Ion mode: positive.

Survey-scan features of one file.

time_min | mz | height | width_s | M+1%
14.70 | 636.634 | 1.1e1 | 5 | -
14.70 | 640.172 | 8.2e0 | 3 | -
14.70 | 224.983 | 6.8e0 | 7 | -
14.71 | 112.966 | 7.2e0 | 9 | -
14.71 | 258.916 | 6.1e0 | 4 | -
14.71 | 156.999 | 6.1e0 | 5 | -
14.71 | 241.889 | 2.5e1 | 4 | -
14.71 | 137.972 | 1.4e1 | 3 | -
14.71 | 185.982 | 1.0e1 | 6 | -
14.71 | 564.540 | 9.1e0 | 5 | -
14.71 | 513.512 | 3.0e0 | 4 | -
14.72 | 113.962 | 1.3e1 | 7 | -
14.72 | 443.337 | 9.1e0 | 6 | -
14.73 | 466.258 | 1.2e1 | 5 | -
14.73 | 240.884 | 4.1e0 | 5 | -
14.73 | 601.530 | 4.1e0 | 4 | -
14.74 | 522.497 | 1.3e1 | 4 | -
14.74 | 101.013 | 1.2e1 | 5 | -
14.74 | 534.480 | 1.0e1 | 8 | -
14.75 | 284.910 | 3.9e1 | 7 | -
14.75 | 483.268 | 9.1e0 | 5 | -
14.76 | 448.255 | 1.9e1 | 2 | -
14.76 | 600.544 | 7.8e0 | 3 | -
14.76 | 543.190 | 7.1e0 | 5 | -
14.76 | 144.987 | 2.0e1 | 2 | -
14.76 | 507.270 | 1.6e1 | 5 | -
14.76 | 581.616 | 4.7e0 | 2 | -
14.77 | 508.482 | 1.5e1 | 4 | -
14.77 | 470.466 | 7.1e0 | 4 | -
14.77 | 624.655 | 7.1e0 | 6 | -
14.77 | 103.958 | 4.1e0 | 3 | -
14.78 | 539.197 | 2.4e1 | 8 | -
14.78 | 101.509 | 1.7e1 | 9 | -
14.78 | 182.193 | 9.1e0 | 6 | -
14.79 | 466.271 | 1.6e1 | 6 | -
14.79 | 102.128 | 1.2e1 | 10 | -
14.80 | 144.982 | 2.4e1 | 6 | -
14.80 | 580.586 | 1.3e1 | 6 | -
14.80 | 536.516 | 1.1e1 | 5 | -
14.80 | 494.803 | 8.1e0 | 4 | -
14.80 | 542.197 | 7.5e0 | 5 | -
14.80 | 670.597 | 5.1e0 | 5 | -
14.80 | 172.991 | 3.0e0 | 5 | -
14.81 | 541.201 | 2.5e1 | 10 | -
14.82 | 241.887 | 3.7e1 | 5 | -
14.82 | 492.464 | 1.2e1 | 4 | -
14.82 | 302.978 | 9.3e0 | 3 | -
14.82 | 217.096 | 3.0e0 | 5 | -
14.83 | 241.894 | 2.7e1 | 4 | -
14.83 | 142.992 | 2.5e1 | 9 | -
14.84 | 522.495 | 1.7e1 | 6 | -
14.84 | 549.500 | 1.0e1 | 6 | -
14.84 | 128.955 | 9.1e0 | 7 | -
14.84 | 100.477 | 3.0e0 | 4 | -
14.85 | 505.253 | 2.2e1 | 5 | -
14.85 | 715.207 | 1.5e1 | 4 | -
14.85 | 102.133 | 1.4e1 | 4 | -
14.85 | 258.917 | 9.7e0 | 3 | -
14.86 | 245.884 | 4.3e1 | 14 | -
14.86 | 576.548 | 1.3e1 | 7 | -
14.87 | 566.562 | 1.6e1 | 5 | -
14.87 | 579.562 | 1.6e1 | 5 | -
14.87 | 146.982 | 1.3e1 | 4 | -
14.87 | 247.878 | 1.0e1 | 4 | -
14.87 | 154.971 | 9.9e0 | 10 | -
14.87 | 185.992 | 9.6e0 | 6 | -
14.87 | 607.598 | 8.7e0 | 5 | -
14.87 | 167.984 | 5.6e0 | 4 | -
14.87 | 114.021 | 1.1e1 | 5 | -
14.87 | 574.536 | 9.1e0 | 5 | -
14.88 | 284.919 | 4.2e1 | 8 | -
14.88 | 102.128 | 1.1e1 | 7 | -
14.88 | 114.014 | 1.0e1 | 6 | -
14.89 | 101.072 | 3.5e1 | 25 | -
14.89 | 508.479 | 1.7e1 | 5 | -
14.89 | 568.562 | 1.0e1 | 6 | -
14.89 | 113.514 | 9.2e0 | 6 | -
14.89 | 187.985 | 5.1e0 | 6 | -
14.90 | 453.791 | 2.5e1 | 5 | -
14.90 | 552.535 | 1.4e1 | 5 | -
14.90 | 117.959 | 1.3e1 | 3 | -
14.90 | 495.475 | 1.0e1 | 4 | -
14.90 | 646.610 | 9.1e0 | 5 | -
14.90 | 581.592 | 9.1e0 | 4 | -
14.90 | 633.630 | 7.1e0 | 3 | -
14.90 | 589.556 | 6.1e0 | 6 | -
14.91 | 576.532 | 1.9e1 | 5 | -
14.91 | 256.919 | 1.8e1 | 4 | -
14.91 | 113.970 | 1.6e1 | 6 | -
14.91 | 314.290 | 1.2e1 | 5 | -
14.91 | 492.452 | 9.1e0 | 5 | -
14.91 | 105.961 | 5.1e0 | 6 | -
14.92 | 578.566 | 1.8e1 | 12 | -
14.92 | 648.641 | 1.7e1 | 5 | -
14.92 | 522.511 | 1.7e1 | 4 | -
14.92 | 125.969 | 8.8e0 | 4 | -
14.93 | 602.582 | 9.1e0 | 3 | -
14.93 | 553.550 | 8.1e0 | 4 | -
14.93 | 115.964 | 3.2e1 | 12 | -
14.93 | 165.997 | 3.1e1 | 8 | -
14.93 | 158.964 | 1.9e1 | 9 | -
14.93 | 541.205 | 1.5e1 | 9 | -
14.93 | 644.603 | 1.0e1 | 5 | -
14.93 | 570.588 | 7.1e0 | 5 | -
14.94 | 634.652 | 8.2e0 | 5 | -
14.94 | 100.950 | 7.1e0 | 4 | -
14.94 | 598.467 | 7.1e0 | 4 | -
14.95 | 286.906 | 2.8e1 | 4 | -
14.95 | 109.520 | 9.1e0 | 8 | -
14.96 | 673.613 | 1.2e1 | 5 | -
14.96 | 643.609 | 5.4e0 | 4 | -
14.97 | 337.168 | 1.3e1 | 6 | -
14.98 | 142.993 | 2.9e1 | 10 | -
14.98 | 101.968 | 1.3e1 | 4 | -
14.98 | 556.492 | 8.1e0 | 5 | -
14.98 | 465.270 | 2.1e1 | 5 | -
14.98 | 496.487 | 1.6e1 | 3 | -
14.98 | 313.908 | 1.3e1 | 5 | -
14.99 | 505.265 | 1.6e1 | 4 | -
14.99 | 512.516 | 1.2e1 | 8 | -
14.99 | 287.904 | 9.1e0 | 4 | -
15.00 | 125.970 | 1.3e1 | 3 | -
15.01 | 165.993 | 3.5e1 | 6 | -
15.01 | 113.963 | 2.3e1 | 6 | -
15.01 | 508.495 | 2.2e1 | 4 | -
15.01 | 526.529 | 1.5e1 | 3 | -
15.01 | 682.638 | 8.1e0 | 4 | -
15.02 | 536.524 | 2.2e1 | 8 | -
15.02 | 494.474 | 1.9e1 | 3 | -
15.02 | 498.500 | 1.7e1 | 3 | -
15.02 | 636.662 | 1.7e1 | 5 | -
15.02 | 167.987 | 1.2e1 | 3 | -
15.02 | 157.086 | 6.1e0 | 5 | -
15.02 | 454.774 | 5.1e0 | 5 | -
15.03 | 138.977 | 3.4e1 | 3 | -
15.03 | 244.886 | 2.1e1 | 8 | -
15.03 | 674.649 | 1.4e1 | 6 | -
15.04 | 496.480 | 2.1e1 | 4 | -
15.04 | 447.253 | 1.1e1 | 4 | -
15.04 | 111.944 | 8.7e0 | 5 | -
15.04 | 795.537 | 6.1e0 | 5 | -
15.04 | 140.465 | 5.1e0 | 4 | -
15.04 | 241.888 | 3.2e1 | 5 | -
15.04 | 101.964 | 2.2e1 | 4 | -
15.05 | 207.017 | 8.1e0 | 5 | -
15.06 | 508.482 | 2.2e1 | 5 | -
15.06 | 578.552 | 1.7e1 | 4 | -
15.06 | 637.286 | 1.1e1 | 3 | -
15.06 | 102.010 | 5.9e0 | 4 | -
15.07 | 562.542 | 2.0e1 | 11 | -
15.08 | 142.991 | 3.7e1 | 16 | -
15.08 | 117.963 | 2.7e1 | 11 | -
15.08 | 244.888 | 2.3e1 | 16 | -
15.08 | 648.647 | 2.2e1 | 2 | -
15.08 | 137.967 | 1.6e1 | 15 | -
15.09 | 114.016 | 3.2e1 | 14 | -
15.09 | 618.588 | 1.7e1 | 5 | -
15.09 | 520.495 | 1.7e1 | 5 | -
15.09 | 112.347 | 1.2e1 | 4 | -
15.09 | 111.954 | 8.1e0 | 6 | -
15.09 | 285.916 | 1.7e1 | 4 | -
15.09 | 128.958 | 6.5e0 | 4 | -
15.10 | 496.486 | 2.6e1 | 7 | -
15.10 | 566.566 | 2.5e1 | 10 | -
15.10 | 113.968 | 2.4e1 | 14 | -
15.10 | 136.023 | 7.4e0 | 4 | -
15.11 | 482.472 | 2.4e1 | 6 | -
15.11 | 576.553 | 1.5e1 | 9 | -
15.12 | 606.595 | 2.2e1 | 6 | -
15.12 | 552.546 | 2.1e1 | 3 | -
15.12 | 102.128 | 1.7e1 | 9 | -
15.12 | 537.527 | 1.4e1 | 5 | -
15.12 | 182.195 | 1.2e1 | 12 | -
15.12 | 111.279 | 6.1e0 | 5 | -
15.12 | 716.717 | 5.1e0 | 4 | -
15.13 | 550.535 | 2.4e1 | 6 | -
15.13 | 539.534 | 1.7e1 | 6 | -
15.13 | 480.463 | 1.4e1 | 6 | -
15.13 | 354.940 | 1.2e1 | 8 | -
15.13 | 572.504 | 1.1e1 | 7 | -
15.14 | 507.270 | 2.6e1 | 22 | 31
15.14 | 167.991 | 1.3e1 | 3 | -
15.15 | 101.509 | 4.2e1 | 36 | -
15.15 | 338.348 | 2.8e1 | 4 | -
15.15 | 109.519 | 1.4e1 | 3 | -
15.15 | 644.618 | 1.7e1 | 4 | -
15.15 | 149.023 | 1.0e1 | 6 | -
15.16 | 338.341 | 2.5e1 | 4 | -
15.16 | 494.804 | 2.2e1 | 4 | -
15.16 | 583.620 | 1.1e1 | 6 | -
15.16 | 124.960 | 9.4e0 | 3 | -
15.17 | 480.453 | 1.4e1 | 5 | -
15.18 | 241.890 | 3.3e1 | 4 | -
15.18 | 550.539 | 2.9e1 | 5 | -
15.18 | 610.625 | 1.8e1 | 6 | -
15.18 | 154.971 | 1.2e1 | 4 | -
15.18 | 467.428 | 8.1e0 | 5 | -
15.18 | 715.676 | 5.1e0 | 3 | -
15.19 | 562.539 | 2.3e1 | 3 | -
15.19 | 508.487 | 1.9e1 | 4 | -
15.19 | 111.276 | 1.3e1 | 6 | -
15.20 | 165.993 | 3.8e1 | 7 | -
15.20 | 510.501 | 2.7e1 | 5 | -
15.20 | 526.540 | 2.2e1 | 3 | -
15.20 | 634.623 | 1.9e1 | 4 | -
15.20 | 113.514 | 1.9e1 | 6 | -
15.20 | 595.599 | 1.4e1 | 8 | -
15.20 | 494.462 | 2.3e1 | 8 | -
15.20 | 246.883 | 1.5e1 | 6 | -
15.21 | 550.531 | 3.2e1 | 4 | -
15.21 | 117.961 | 2.4e1 | 6 | -
15.21 | 608.614 | 2.2e1 | 3 | -
15.21 | 498.505 | 1.9e1 | 5 | -
15.22 | 552.541 | 2.7e1 | 9 | -
15.22 | 635.631 | 1.5e1 | 4 | -
15.22 | 648.663 | 1.3e1 | 4 | -
15.23 | 618.587 | 2.1e1 | 6 | -
15.23 | 102.131 | 1.6e1 | 7 | -
15.23 | 506.470 | 1.5e1 | 4 | -
15.23 | 101.960 | 1.5e1 | 4 | -
15.23 | 565.559 | 1.1e1 | 8 | -
15.23 | 147.957 | 9.1e0 | 7 | -
15.24 | 537.509 | 1.8e1 | 11 | -
15.24 | 676.695 | 9.1e0 | 5 | -
15.25 | 536.518 | 2.8e1 | 12 | -
15.25 | 511.504 | 1.5e1 | 6 | -
15.25 | 577.545 | 1.1e1 | 3 | -
15.25 | 704.698 | 1.0e1 | 3 | -
15.25 | 505.457 | 6.1e0 | 7 | -
15.26 | 110.020 | 4.2e1 | 46 | -
15.26 | 453.793 | 2.9e1 | 5 | -
15.26 | 548.528 | 2.6e1 | 8 | -
15.26 | 576.555 | 2.5e1 | 8 | -
15.26 | 100.958 | 2.1e1 | 14 | -
15.26 | 509.484 | 1.2e1 | 5 | -
15.26 | 715.194 | 1.9e1 | 4 | -
15.26 | 648.641 | 1.8e1 | 2 | -
15.27 | 592.585 | 2.7e1 | 8 | -
15.27 | 241.886 | 2.5e1 | 8 | -
15.27 | 620.614 | 2.1e1 | 5 | -
15.27 | 614.561 | 1.7e1 | 4 | -
15.27 | 125.975 | 1.2e1 | 6 | -
15.27 | 651.662 | 1.1e1 | 5 | -
15.28 | 138.977 | 3.1e1 | 5 | -
15.28 | 560.519 | 2.1e1 | 4 | -
15.28 | 313.274 | 2.0e1 | 5 | -
15.29 | 560.131 | 1.4e1 | 4 | -
15.29 | 484.501 | 1.3e1 | 4 | -
15.29 | 527.548 | 1.0e1 | 4 | -
15.30 | 588.551 | 2.3e1 | 6 | -
15.30 | 650.659 | 1.7e1 | 4 | -
15.30 | 542.559 | 1.3e1 | 4 | -
15.31 | 520.493 | 2.7e1 | 8 | -
15.31 | 313.908 | 1.7e1 | 3 | -
15.31 | 927.241 | 1.6e1 | 4 | -
15.31 | 509.495 | 8.1e0 | 3 | -
15.31 | 187.987 | 7.9e0 | 3 | -
15.31 | 648.649 | 1.9e1 | 4 | -
15.31 | 137.967 | 1.6e1 | 6 | -
15.31 | 172.997 | 7.0e0 | 4 | -
15.32 | 146.983 | 3.2e1 | 11 | -
15.32 | 594.603 | 2.8e1 | 5 | -
15.32 | 548.516 | 2.4e1 | 7 | -
15.32 | 507.280 | 2.3e1 | 9 | -
15.32 | 638.656 | 1.5e1 | 2 | -
15.33 | 559.141 | 3.7e1 | 6 | -
15.33 | 494.813 | 2.6e1 | 8 | -
15.33 | 572.508 | 2.0e1 | 6 | -
15.33 | 579.548 | 1.6e1 | 4 | -
15.33 | 537.532 | 1.6e1 | 5 | -
15.33 | 609.611 | 1.2e1 | 4 | -
15.33 | 541.205 | 8.1e0 | 6 | -
15.34 | 496.486 | 2.7e1 | 6 | -
15.34 | 660.633 | 1.8e1 | 4 | -
15.34 | 506.480 | 1.6e1 | 4 | -
15.34 | 532.490 | 1.5e1 | 3 | -
15.35 | 284.918 | 4.1e1 | 3 | -
15.35 | 453.787 | 3.6e1 | 5 | -
15.35 | 562.530 | 3.5e1 | 14 | -
15.35 | 550.524 | 3.4e1 | 4 | -
15.35 | 105.956 | 9.1e0 | 7 | -
15.36 | 604.580 | 2.5e1 | 7 | -
15.36 | 620.617 | 2.5e1 | 6 | -
15.36 | 113.966 | 2.4e1 | 6 | -
15.36 | 596.606 | 2.3e1 | 6 | -
15.36 | 511.514 | 1.2e1 | 3 | -
15.36 | 124.963 | 1.2e1 | 8 | -
15.36 | 136.023 | 1.1e1 | 6 | -
15.36 | 603.554 | 1.1e1 | 3 | -
15.36 | 521.502 | 8.1e0 | 4 | -
15.37 | 114.014 | 2.7e1 | 5 | -
15.37 | 555.569 | 1.8e1 | 5 | -
15.37 | 521.480 | 1.5e1 | 4 | -
15.37 | 182.191 | 1.4e1 | 8 | -
15.37 | 115.969 | 3.8e1 | 14 | -
15.37 | 566.558 | 2.9e1 | 5 | -
15.37 | 138.981 | 2.9e1 | 9 | -
15.37 | 568.585 | 2.3e1 | 4 | -
15.37 | 286.909 | 1.9e1 | 4 | -
15.37 | 111.906 | 1.1e1 | 6 | -
15.37 | 112.964 | 1.0e1 | 5 | -
15.37 | 472.492 | 8.1e0 | 5 | -
15.38 | 550.534 | 4.3e1 | 5 | -
15.38 | 102.127 | 1.8e1 | 11 | -
15.38 | 928.262 | 1.6e1 | 4 | -
15.38 | 662.635 | 1.5e1 | 4 | -
15.38 | 157.084 | 8.1e0 | 6 | -
15.39 | 560.514 | 2.7e1 | 6 | -
15.39 | 241.885 | 2.2e1 | 5 | -
15.39 | 111.780 | 1.4e1 | 5 | -
15.39 | 215.889 | 1.0e1 | 3 | -
15.40 | 536.512 | 3.1e1 | 3 | -
15.40 | 576.555 | 3.0e1 | 6 | -
15.40 | 580.583 | 2.7e1 | 6 | -
15.40 | 526.423 | 1.1e1 | 7 | -
15.40 | 527.531 | 9.1e0 | 4 | -
15.41 | 534.502 | 2.2e1 | 3 | -
15.41 | 650.644 | 2.2e1 | 8 | -
15.41 | 605.587 | 1.5e1 | 4 | -
15.42 | 538.532 | 3.9e1 | 9 | -
15.42 | 552.553 | 3.6e1 | 17 | -
15.42 | 638.649 | 2.2e1 | 5 | -
15.42 | 484.494 | 1.7e1 | 8 | -
15.42 | 614.578 | 1.6e1 | 6 | -
15.42 | 113.521 | 1.3e1 | 6 | -
15.42 | 592.584 | 3.1e1 | 7 | -
15.42 | 109.521 | 1.1e1 | 8 | -
15.42 | 715.656 | 8.1e0 | 3 | -
15.42 | 247.876 | 8.1e0 | 4 | -
15.43 | 508.493 | 2.8e1 | 11 | -
15.43 | 537.513 | 1.9e1 | 8 | -
15.43 | 498.494 | 1.7e1 | 23 | -
15.44 | 642.599 | 1.7e1 | 7 | -
15.45 | 610.629 | 3.1e1 | 7 | -
15.45 | 146.986 | 2.7e1 | 7 | -
15.45 | 548.513 | 2.5e1 | 5 | -
15.45 | 540.546 | 2.4e1 | 3 | -
15.45 | 624.650 | 1.9e1 | 7 | -
15.45 | 672.661 | 1.6e1 | 6 | -
15.45 | 156.990 | 1.5e1 | 5 | -
15.45 | 246.882 | 1.1e1 | 5 | -
15.46 | 578.571 | 4.2e1 | 8 | -
15.46 | 676.674 | 1.9e1 | 6 | -
15.46 | 539.531 | 1.9e1 | 4 | -
15.46 | 615.543 | 1.4e1 | 5 | -
15.47 | 604.563 | 2.7e1 | 4 | -
15.47 | 660.639 | 2.0e1 | 4 | -
15.47 | 635.633 | 1.7e1 | 4 | -
15.47 | 137.971 | 1.5e1 | 8 | -
15.48 | 620.601 | 3.6e1 | 12 | -
15.48 | 569.584 | 1.3e1 | 3 | -
15.48 | 157.088 | 1.3e1 | 7 | -
15.48 | 147.936 | 9.1e0 | 4 | -
15.48 | 606.600 | 2.7e1 | 6 | -
15.48 | 560.524 | 2.4e1 | 6 | -
15.48 | 674.656 | 1.9e1 | 4 | -
15.48 | 628.571 | 1.2e1 | 5 | -
15.49 | 538.534 | 3.1e1 | 3 | -
15.49 | 142.994 | 2.8e1 | 3 | -
15.49 | 506.479 | 1.9e1 | 4 | -
15.49 | 591.571 | 1.9e1 | 5 | -
15.49 | 111.562 | 9.1e0 | 5 | -
15.49 | 101.962 | 9.1e0 | 5 | -
15.50 | 580.581 | 4.1e1 | 3 | -
15.50 | 582.610 | 2.3e1 | 4 | -
15.50 | 630.617 | 2.2e1 | 4 | -
15.50 | 102.507 | 7.4e0 | 3 | -
15.50 | 457.343 | 7.1e0 | 3 | -
15.51 | 558.502 | 2.0e1 | 6 | -
15.51 | 567.572 | 2.0e1 | 9 | -
15.51 | 100.958 | 1.8e1 | 5 | -
15.51 | 511.511 | 1.5e1 | 4 | -
15.51 | 555.553 | 1.2e1 | 2 | -
15.51 | 677.684 | 9.1e0 | 5 | -
15.52 | 138.981 | 2.7e1 | 7 | -
15.52 | 117.962 | 2.1e1 | 4 | -
15.52 | 535.504 | 1.7e1 | 3 | -
15.52 | 500.517 | 1.6e1 | 5 | -
15.53 | 496.486 | 3.2e1 | 11 | -
15.53 | 507.274 | 1.6e1 | 6 | -
15.54 | 575.536 | 1.6e1 | 5 | -
15.54 | 643.600 | 1.2e1 | 3 | -
15.55 | 566.569 | 4.3e1 | 10 | -
15.55 | 510.496 | 3.8e1 | 13 | -
15.55 | 554.571 | 3.1e1 | 4 | -
15.55 | 526.524 | 3.0e1 | 3 | -
15.55 | 142.989 | 2.7e1 | 5 | -
15.55 | 520.488 | 2.5e1 | 9 | -
15.55 | 102.131 | 1.9e1 | 7 | -
15.56 | 548.521 | 3.4e1 | 7 | -
15.56 | 662.655 | 2.5e1 | 4 | 42
15.56 | 646.633 | 2.4e1 | 6 | -
15.56 | 560.515 | 2.0e1 | 5 | -
15.56 | 527.549 | 1.1e1 | 4 | -
15.56 | 224.989 | 1.1e1 | 6 | -
15.57 | 146.980 | 3.6e1 | 5 | -
15.57 | 101.010 | 3.2e1 | 13 | -
15.57 | 522.502 | 2.8e1 | 6 | -
15.57 | 591.581 | 2.2e1 | 5 | -
15.57 | 494.460 | 2.2e1 | 11 | -
